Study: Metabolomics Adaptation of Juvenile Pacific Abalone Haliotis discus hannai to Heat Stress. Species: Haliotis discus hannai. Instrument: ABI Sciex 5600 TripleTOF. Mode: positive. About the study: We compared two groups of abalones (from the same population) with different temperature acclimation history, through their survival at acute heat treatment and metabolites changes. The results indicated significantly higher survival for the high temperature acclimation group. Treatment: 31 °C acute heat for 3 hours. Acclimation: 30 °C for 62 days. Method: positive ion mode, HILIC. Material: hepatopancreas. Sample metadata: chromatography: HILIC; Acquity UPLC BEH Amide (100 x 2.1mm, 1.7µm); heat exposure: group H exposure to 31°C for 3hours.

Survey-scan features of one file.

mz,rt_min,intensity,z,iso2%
421.768,4.23,1.1e4,-,-
605.875,4.23,1.1e4,-,-
495.335,4.23,8.6e3,-,-
254.639,4.23,7.7e3,-,-
780.993,4.23,7.1e3,2,-
656.423,4.23,6.8e3,-,-
1007.666,4.23,5.5e3,2,-
959.616,4.23,5.2e3,-,-
879.097,4.23,3.7e3,-,-
843.542,4.23,2.9e3,1,-
467.883,4.23,2.6e3,-,-
1007.164,4.23,2.6e3,-,-
997.677,4.23,2.5e3,-,-
1132.231,4.23,2.0e3,1,-
714.465,4.23,1.7e3,2,-
1191.767,4.23,1.7e3,-,-
141.065,4.24,7.7e3,-,-
1124.243,4.24,6.6e3,1,-
372.216,4.24,3.4e3,-,-
609.387,4.24,3.1e3,-,-
891.091,4.24,2.0e3,-,-
1190.762,4.24,2.0e3,2,-
507.274,4.25,1.7e4,1,13
304.691,4.25,9.8e3,-,-
375.225,4.25,8.8e3,1,-
663.913,4.25,8.0e3,1,-
145.104,4.25,6.8e3,-,-
187.610,4.25,5.9e3,-,-
839.531,4.25,4.8e3,2,-
1065.704,4.25,3.4e3,-,-
305.189,4.25,3.4e3,2,-
1056.718,4.25,2.5e3,-,-
832.040,4.25,2.0e3,-,-
899.077,4.25,2.0e3,-,-
552.313,4.25,2.0e3,-,-
488.296,4.26,1.6e4,-,-
363.229,4.26,1.6e4,2,-
434.233,4.26,1.4e4,-,-
605.375,4.26,1.3e4,1,-
246.149,4.26,1.1e4,-,-
390.198,4.26,1.1e4,1,-
722.451,4.26,9.3e3,2,-
842.537,4.26,8.7e3,-,-
480.308,4.26,5.6e3,2,-
538.846,4.26,4.4e3,2,-
598.411,4.26,4.1e3,1,-
890.581,4.26,4.0e3,-,-
684.362,4.26,3.0e3,-,-
1132.731,4.26,2.9e3,-,-
960.615,4.26,2.9e3,-,-
202.073,4.26,2.5e3,-,-
655.926,4.26,2.0e3,-,-
450.211,4.27,6.8e3,-,-
201.076,4.27,4.6e3,-,-
481.326,4.27,4.5e3,-,-
624.352,4.27,3.6e3,-,-
684.370,4.27,3.2e3,-,-
547.835,4.27,2.8e3,-,-
69.069,4.27,2.7e3,-,-
611.175,4.27,2.7e3,-,-
382.266,4.27,2.6e3,-,-
482.334,4.27,2.6e3,-,-
773.007,4.27,2.5e3,-,-
1015.657,4.27,2.0e3,-,-
567.289,4.28,1.1e4,-,-
87.099,4.28,5.5e3,-,-
505.304,4.28,2.9e3,-,-
105.110,4.28,2.7e3,-,-
265.190,4.29,9.5e3,-,-
222.190,4.29,5.0e3,-,-
481.333,4.29,3.9e3,-,-
96.078,4.29,3.8e3,-,-
153.127,4.29,3.1e3,-,-
287.126,4.29,2.8e3,-,-
462.143,4.29,2.2e3,-,-
453.186,4.29,2.0e3,-,-
570.263,4.29,2.0e3,-,-
306.212,4.30,1.8e4,1,-
177.134,4.30,1.1e4,-,-
205.085,4.30,1.0e4,-,-
245.647,4.30,2.1e3,-,-
327.010,4.30,1.9e3,-,-
200.076,4.31,1.6e4,-,-
364.252,4.31,7.0e3,1,-
294.213,4.31,4.5e3,-,-
298.081,4.31,3.7e3,-,-
366.140,4.31,3.3e3,-,-
189.132,4.31,2.8e3,-,-
283.162,4.32,5.2e3,-,-
71.951,4.32,3.8e3,-,-
275.117,4.32,3.5e3,-,-
286.106,4.32,1.7e3,-,-
203.112,4.33,9.0e3,-,-
536.164,4.33,8.2e3,-,-
214.091,4.33,3.6e3,-,-
164.070,4.33,2.3e3,-,-
299.075,4.33,2.0e3,-,-
98.070,4.34,3.8e3,-,-
488.343,4.34,3.8e3,-,-
571.425,4.34,2.1e3,-,-
143.054,4.35,1.6e4,-,-
240.120,4.35,7.0e3,-,-
230.068,4.35,5.5e3,-,-
85.028,4.35,4.8e3,-,-
184.081,4.35,4.8e3,-,-
361.253,4.35,2.5e3,-,-
252.050,4.37,2.9e3,-,-
274.667,4.38,9.9e3,-,-
197.058,4.38,7.9e3,-,-
154.041,4.38,4.0e3,-,-
273.660,4.38,3.6e3,-,-
191.149,4.38,3.1e3,-,-
282.053,4.38,1.9e3,-,-
612.178,4.38,1.8e3,-,-
149.022,4.39,1.1e4,-,-
135.014,4.39,4.9e3,-,-
256.298,4.39,2.4e3,-,-
370.255,4.39,2.2e3,-,-
308.093,4.40,1.4e4,-,-
318.065,4.40,8.6e3,-,-
248.027,4.40,4.4e3,-,-
81.069,4.40,3.6e3,-,-
357.001,4.40,3.4e3,-,-
90.915,4.40,3.3e3,-,-
582.429,4.40,3.1e3,-,-
500.356,4.40,2.7e3,-,-
106.077,4.40,2.4e3,-,-
327.006,4.40,2.2e3,-,-
102.053,4.40,1.8e3,-,-
133.031,4.41,1.7e4,-,-
222.096,4.41,5.5e3,-,-
237.172,4.41,4.2e3,-,-
570.423,4.41,3.7e3,-,-
134.116,4.41,3.0e3,-,-
346.220,4.41,2.9e3,-,-
160.095,4.41,2.8e3,-,-
127.031,4.41,2.7e3,-,-
232.046,4.41,2.6e3,-,-
199.151,4.41,2.3e3,-,-
447.346,4.41,2.1e3,-,-
188.004,4.41,1.8e3,-,-
186.075,4.42,1.4e4,-,-
112.086,4.42,1.1e4,-,-
371.264,4.42,1.0e4,-,-
168.064,4.42,6.3e3,-,-
180.977,4.42,4.0e3,-,-
272.197,4.42,3.7e3,-,-
251.184,4.42,3.1e3,-,-
254.068,4.42,2.7e3,-,-
137.045,4.42,2.3e3,-,-
70.064,4.43,1.6e4,-,-
129.112,4.43,6.8e3,-,-
229.164,4.43,6.0e3,-,-
145.096,4.43,5.7e3,-,-
406.180,4.43,4.0e3,-,-
238.025,4.43,3.4e3,-,-
111.043,4.43,2.7e3,-,-
320.065,4.43,2.6e3,-,-
455.346,4.43,2.4e3,-,-
500.353,4.43,2.3e3,1,-
159.032,4.44,2.1e4,-,-
498.395,4.44,6.3e3,1,-
244.639,4.44,6.0e3,-,-
386.265,4.44,2.6e3,-,-
289.102,4.44,2.0e3,-,-
430.263,4.44,1.9e3,-,-
260.159,4.45,1.3e4,-,-
170.047,4.45,5.2e3,-,-
82.997,4.45,3.7e3,-,-
256.964,4.45,3.7e3,-,-
65.038,4.45,1.8e3,-,-
279.158,4.46,7.4e3,-,-
241.154,4.46,4.8e3,-,-
189.122,4.46,4.5e3,-,-
414.162,4.46,3.2e3,-,-
264.145,4.46,2.5e3,-,-
176.009,4.47,2.0e4,-,-
236.022,4.47,1.8e4,1,-
266.159,4.47,1.5e4,-,-
137.637,4.47,8.7e3,-,-
92.048,4.47,8.5e3,-,-
412.149,4.47,8.4e3,1,-
220.045,4.47,6.7e3,-,-
187.122,4.47,5.5e3,-,-
590.386,4.47,3.3e3,1,-
207.029,4.47,2.2e3,-,-
253.094,4.48,8.0e3,-,-
116.046,4.48,7.1e3,-,-
313.057,4.48,5.4e3,-,-
392.178,4.48,4.7e3,-,-
417.199,4.48,4.4e3,1,-
110.059,4.48,3.1e3,-,-
265.176,4.48,1.9e3,-,-
78.033,4.48,1.7e3,-,-
107.084,4.49,4.6e3,-,-
136.038,4.49,4.0e3,-,-
610.182,4.49,3.7e3,-,-
537.160,4.49,3.4e3,-,-
508.308,4.49,3.1e3,-,-
282.049,4.49,2.3e3,-,-
